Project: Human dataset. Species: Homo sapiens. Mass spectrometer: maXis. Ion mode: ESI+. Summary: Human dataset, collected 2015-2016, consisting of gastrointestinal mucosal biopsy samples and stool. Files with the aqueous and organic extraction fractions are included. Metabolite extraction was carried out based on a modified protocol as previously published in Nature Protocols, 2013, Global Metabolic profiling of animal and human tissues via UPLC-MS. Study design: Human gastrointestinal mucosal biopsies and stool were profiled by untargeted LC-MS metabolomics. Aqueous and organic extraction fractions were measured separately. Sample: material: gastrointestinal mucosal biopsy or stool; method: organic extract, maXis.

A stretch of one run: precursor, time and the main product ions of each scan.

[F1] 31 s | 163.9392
# minor
97.967 100.930 118.944 121.087 139.995 155.977 162.111
# moderate
91.053
# major
103.053 120.080

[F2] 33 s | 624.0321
# minor
331.952 393.969 413.975 415.971 455.985 475.992 477.987 558.014
# moderate
540.004
# major
622.028

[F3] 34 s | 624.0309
# minor
393.968 413.974 455.985 475.992 477.987 558.013 624.030
# moderate
540.003
# major
622.029

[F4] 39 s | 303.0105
# moderate
107.059 108.068 169.063 187.092 204.030 222.060 223.054
# major
185.081 186.088 221.056

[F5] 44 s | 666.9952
# minor
125.993 207.953 357.149 517.996 540.007 648.504
# moderate
477.985 602.020 623.031
# major
622.026

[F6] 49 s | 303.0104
# moderate
107.058 169.060 187.091 204.027 219.043
# major
108.066 185.081 186.088 221.055 223.052

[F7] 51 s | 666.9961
# minor
269.929 275.938 285.956 520.001 542.005 621.856
# moderate
540.005 602.013 623.023
# major
622.025

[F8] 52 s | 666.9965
# minor
190.059 429.993 461.019 517.625 583.004
# moderate
413.976 540.003 602.017 623.027
# major
622.025

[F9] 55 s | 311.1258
# moderate
134.963 152.037 206.073 217.054
# major
170.047 188.057 198.042 199.041 216.051 234.059

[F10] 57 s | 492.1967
# major
172.043 190.054 208.064 266.029 283.130 284.040 285.128 302.050 303.137 379.113

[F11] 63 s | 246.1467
# minor
160.081 161.078 199.112 206.065
# moderate
114.089 152.036 170.048 188.057
# major
136.072 151.074

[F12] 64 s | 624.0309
# minor
393.969 455.986 475.991 477.987 558.013 624.031
# moderate
540.004
# major
622.028

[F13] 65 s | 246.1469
# minor
114.091 133.062 188.059 199.110
# moderate
142.068 152.037 160.080 170.048
# major
136.072 151.074

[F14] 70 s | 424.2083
# minor
152.037 170.049 188.057 199.044 217.056 329.135
# moderate
311.126
# major
198.042 216.053 234.063

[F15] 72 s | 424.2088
# minor
170.047 188.058 312.131 329.136
# moderate
199.045 217.053 311.127
# major
198.042 216.053 234.063

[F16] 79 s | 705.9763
# moderate
188.015 202.037 343.191 539.996 602.022 644.010 645.029 685.974 695.948
# major
705.976

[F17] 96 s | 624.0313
# minor
393.969 413.974 455.985 475.991 477.987 558.013 624.030
# moderate
540.004
# major
622.028

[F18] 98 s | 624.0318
# minor
393.969 413.975 455.985 475.992 477.987 558.014 624.032
# moderate
540.004
# major
622.029

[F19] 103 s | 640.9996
# moderate
371.971 477.981 518.002 537.993 539.997 542.000 599.972 603.027 637.981
# major
602.023

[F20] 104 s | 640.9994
# moderate
205.951 268.984 498.006 517.998 540.021 560.886 582.005 637.975
# major
602.020 603.018

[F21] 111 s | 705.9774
# moderate
200.002 206.024 393.019 582.001 603.041 622.041 685.981
# major
602.020 644.006 705.971

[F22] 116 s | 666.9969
# minor
214.992
# moderate
520.006 521.000 539.993 540.991 558.016 602.028 623.023 655.941
# major
622.028

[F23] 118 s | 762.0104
# moderate
540.009 678.963 696.972 722.943 740.966
# major
602.020 677.960 695.974 721.955 739.960

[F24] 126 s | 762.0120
# moderate
540.008 581.996 622.032 678.957 719.949
# major
602.020 677.958 695.973 721.949 739.958

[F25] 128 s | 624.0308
# minor
393.969 455.985 475.992 477.987 558.014 624.032
# moderate
540.004
# major
622.028

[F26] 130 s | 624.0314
# minor
393.969 413.974 455.985 475.991 477.987 558.013 624.031
# moderate
540.004
# major
622.028

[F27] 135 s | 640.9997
# moderate
125.989 268.937 373.958 517.998 520.002 540.010 603.029 617.958 622.019
# major
602.021

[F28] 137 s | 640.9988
# moderate
110.071 246.905 436.012 438.206 453.993 517.994 519.998 540.013 582.011
# major
602.021

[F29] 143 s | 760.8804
# moderate
141.101 213.085 360.138 409.224 444.242
# major
169.096 240.133 342.127 413.164 431.171

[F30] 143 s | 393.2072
# minor
110.070 136.077 139.004 240.109 284.114 309.149 327.159 347.186
# moderate
129.101
# major
393.207

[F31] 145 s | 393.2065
# minor
141.097 179.055 254.151 297.993
# moderate
110.070 129.102 307.135 311.162 347.182
# major
393.205

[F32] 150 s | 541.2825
# major
127.047 129.101 143.118 156.075 201.120 213.084 226.152 227.112 246.177 287.130

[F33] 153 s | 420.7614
# moderate
127.085 129.102 147.112 218.148 256.127 285.125 397.207
# major
155.080 199.180 284.121

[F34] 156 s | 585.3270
# moderate
186.087 213.049 301.190
# major
129.102 169.097 185.053 230.077 230.148 300.188 558.016

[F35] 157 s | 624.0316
# minor
393.968 413.975 455.984 475.991 477.988 558.015 624.031
# moderate
540.004
# major
622.028

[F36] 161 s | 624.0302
# minor
393.969 455.985 475.991 477.988 558.013 624.031
# moderate
540.004
# major
622.028

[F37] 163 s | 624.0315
# minor
393.969 413.973 455.984 475.991 477.987 558.014 624.031
# moderate
540.004
# major
622.028

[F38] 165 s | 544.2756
# major
120.080 156.011 157.013 171.112 203.118 267.112 285.020 287.016 295.109 446.259

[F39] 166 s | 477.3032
# moderate
127.087 218.150 331.236
# major
155.082 199.178 227.172 256.126 284.123 377.002 397.203

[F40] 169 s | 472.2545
# moderate
102.065 110.071 124.082 143.116 177.110 183.149 469.235 470.239
# major
133.084 472.257

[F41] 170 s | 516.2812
# minor
124.079 146.091 311.133
# moderate
102.067 133.085 159.088 166.089 177.109 239.125
# major
516.279

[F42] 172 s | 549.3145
# moderate
117.089 120.080 129.102 435.228
# major
102.067 133.085 144.076 166.089 177.111 221.135

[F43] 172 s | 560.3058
# minor
120.079 124.079 146.091 245.068 367.235 557.288
# moderate
102.068 133.085 177.111
# major
560.306

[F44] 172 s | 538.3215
# major
101.073 102.068 120.080 124.078 129.102 133.085 155.095 197.130 235.106 465.326

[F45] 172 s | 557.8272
# moderate
131.070 177.109 227.065 263.079 367.162
# major
102.066 133.086 144.079 184.075 221.134

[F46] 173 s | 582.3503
# major
129.100 131.068 133.086 144.076 177.111 215.138 218.148 245.073 284.122 558.021

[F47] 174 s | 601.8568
# moderate
120.080 122.065 124.081 131.069 144.077 146.091 155.100 558.016
# major
133.086 177.111

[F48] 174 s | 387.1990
# moderate
123.044 172.993 195.098 197.079 225.074 253.145 311.182
# major
183.062 255.120 387.198

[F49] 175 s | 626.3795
# minor
177.112 478.992 540.009 542.012 559.024 622.031
# moderate
133.087 541.012 624.037
# major
623.035

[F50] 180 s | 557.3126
# moderate
178.113 393.206 437.233
# major
124.080 133.084 138.033 144.075 166.088 177.110 557.307

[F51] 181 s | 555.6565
# moderate
155.095 166.087
# major
102.068 120.076 124.080 133.085 144.077 177.111 215.135 325.159

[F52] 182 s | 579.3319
# moderate
120.078 129.097 146.113 281.134 394.201
# major
102.065 124.076 133.082 146.087 177.105

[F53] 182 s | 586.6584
# moderate
102.065 120.078 124.078 131.065 177.106 181.081 319.109
# major
133.083 343.155 558.004

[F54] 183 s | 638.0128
# moderate
102.063 134.081 144.068 146.087 166.082 601.992
# major
124.074 133.079 155.092 177.103

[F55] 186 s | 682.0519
# moderate
102.065 146.088 221.124 243.112 622.011 644.007
# major
124.076 133.082 177.107 383.192

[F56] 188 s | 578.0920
# minor
188.099
# moderate
144.076 146.093 155.098 166.088 221.136
# major
102.067 124.080 133.086 177.110

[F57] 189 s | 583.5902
# moderate
124.081 144.077 146.095 160.041 166.088 558.008
# major
102.067 133.084 177.111 184.072

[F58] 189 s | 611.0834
# minor
131.062
# moderate
124.073 144.069 146.085 155.091 166.079 221.126
# major
102.062 133.078 177.102

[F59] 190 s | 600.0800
# moderate
113.053 134.083 144.069 146.084 155.090 166.081
# major
102.062 124.073 133.078 177.100

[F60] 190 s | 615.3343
# moderate
166.079 188.091 221.124
# major
102.061 124.074 133.078 144.068 146.086 155.090 177.101

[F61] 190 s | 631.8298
# moderate
144.069 146.084 155.090 166.080 168.094 188.091
# major
102.062 124.073 133.078 177.102

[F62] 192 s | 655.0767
# moderate
134.075 144.062 146.079 155.083 166.073 221.116
# major
102.058 124.068 133.073 177.094

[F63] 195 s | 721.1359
# minor
175.084
# moderate
144.066 146.084 155.089 166.078 221.124
# major
102.061 124.073 133.077 177.100

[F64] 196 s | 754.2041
# moderate
131.068 144.076 146.094 155.099 166.090 221.139
# major
102.068 124.080 133.086 177.112

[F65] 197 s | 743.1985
# minor
144.078
# moderate
134.088 155.099 168.106 221.136
# major
102.068 124.081 133.086 146.094 177.112

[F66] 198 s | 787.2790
# minor
117.099
# moderate
144.086 146.103 155.110 168.118 221.154
# major
102.075 124.089 133.095 177.124

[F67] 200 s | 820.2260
# minor
117.089
# moderate
102.065 144.074 146.091 155.095 168.101 221.133
# major
124.077 133.083 177.108

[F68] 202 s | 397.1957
# moderate
106.018 168.039 197.008 205.007 221.997 267.965
# major
169.045 204.009 206.005 220.001

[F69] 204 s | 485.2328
# moderate
144.057 218.069
# major
102.055 124.065 133.069 138.014 146.077 152.041 177.090 196.058

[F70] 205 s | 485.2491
# moderate
131.046 313.175
# major
102.057 124.069 133.074 146.081 174.057 177.095 183.066 196.066

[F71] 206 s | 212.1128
# minor
145.043
# moderate
103.044 105.060 161.985 179.991 190.013
# major
133.052 145.019 189.003 207.012

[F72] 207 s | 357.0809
# moderate
144.038 172.982 186.015 208.025 244.043
# major
133.059 189.011 207.021 225.029 243.041

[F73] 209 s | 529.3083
# moderate
143.052 152.055 174.070 233.063 253.065 350.179 469.234
# major
133.059 133.082 177.107

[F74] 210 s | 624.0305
# minor
393.968 415.971 455.986 475.991 477.988 558.015
# moderate
540.004
# major
622.028

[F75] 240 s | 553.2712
# minor
230.943 256.134 277.142 329.119 373.143 413.233 498.291
# moderate
255.133 300.128
# major
299.121

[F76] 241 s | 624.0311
# minor
393.969 455.985 475.992 477.987 558.015 624.031
# moderate
540.004
# major
622.028

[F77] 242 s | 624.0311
# minor
393.969 413.975 455.985 475.991 477.987 558.014 624.030
# moderate
540.004
# major
622.028

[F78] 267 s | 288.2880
# moderate
128.059 146.997 159.056 188.069 189.016 197.080 217.089 258.907
# major
106.086 288.285

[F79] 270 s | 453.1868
# moderate
142.997 144.999 169.050 207.054 237.116 265.091 299.145 309.918 374.824
# major
453.185

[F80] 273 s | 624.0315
# minor
393.969 475.990 477.988 558.014 624.031
# moderate
540.004
# major
622.028

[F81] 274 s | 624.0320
# minor
393.969 413.975 455.986 475.992 477.987 558.014 624.030
# moderate
540.004
# major
622.028

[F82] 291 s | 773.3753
# minor
175.014 231.076 275.066 333.136 389.196
# moderate
332.132 388.195
# major
331.129 387.192

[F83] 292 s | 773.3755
# minor
231.076 232.081 275.064 333.139 389.200
# moderate
175.015 332.130 388.195
# major
331.129 387.191

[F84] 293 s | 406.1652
# minor
137.096 333.137
# moderate
176.015 227.043 231.077 275.071 332.130 387.194
# major
175.014 331.128

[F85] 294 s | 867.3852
# minor
107.089 438.193 439.201 456.165 457.169 603.552
# moderate
454.168 455.164
# major
437.191 453.165

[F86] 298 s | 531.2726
# minor
107.085 118.086 120.089 263.126
# moderate
133.064 135.079
# major
119.085

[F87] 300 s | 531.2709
# minor
59.084 129.056 133.065
# moderate
107.085 118.088 120.086 135.080 185.012 263.125
# major
119.085

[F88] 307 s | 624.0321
# minor
331.952 393.969 413.976 455.984 475.992 477.987 558.014 624.029
# moderate
540.005
# major
622.029

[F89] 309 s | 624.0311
# minor
393.968 415.970 455.986 475.992 477.987 558.014 624.030
# moderate
540.004
# major
622.028

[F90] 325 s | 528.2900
# moderate
129.054 157.085 180.137 257.174
# major
168.173 171.101 229.143 230.145 334.140 352.151

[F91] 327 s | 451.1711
# moderate
123.042 184.075 241.118 283.017 331.110 338.110 341.297 359.244 423.171
# major
451.168

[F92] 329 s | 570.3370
# minor
124.998 226.081 238.081 412.209
# moderate
104.106 222.087 256.093 299.110 312.117
# major
184.072

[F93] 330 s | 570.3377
# moderate
107.087 124.999 155.004 256.095 299.111 312.116 383.198
# major
104.107 184.072 313.274

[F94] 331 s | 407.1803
# moderate
114.118 123.956 146.978 149.026 184.076 277.774 321.211 333.322 405.262
# major
407.180

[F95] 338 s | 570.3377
# minor
185.075 222.087 282.109 299.112 354.170
# moderate
104.108 124.999 256.092 312.118
# major
184.072

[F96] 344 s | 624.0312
# minor
393.968 415.971 455.986 475.991 477.988 541.005 558.013 624.032
# moderate
540.004
# major
622.028

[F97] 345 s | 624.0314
# minor
331.952 393.969 413.975 455.986 475.992 477.988 558.014 624.031
# moderate
540.005
# major
622.028

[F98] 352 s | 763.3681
# minor
124.999 185.075 186.074 395.185 760.578 761.579
# moderate
394.184
# major
184.072 393.178

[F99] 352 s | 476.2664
# moderate
120.962 194.996 313.266 314.272 339.286 415.212 435.224 476.263
# major
433.224 434.224

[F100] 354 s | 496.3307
# minor
166.058 258.103 313.265 478.317
# moderate
124.997 185.072 496.328
# major
104.105 184.070
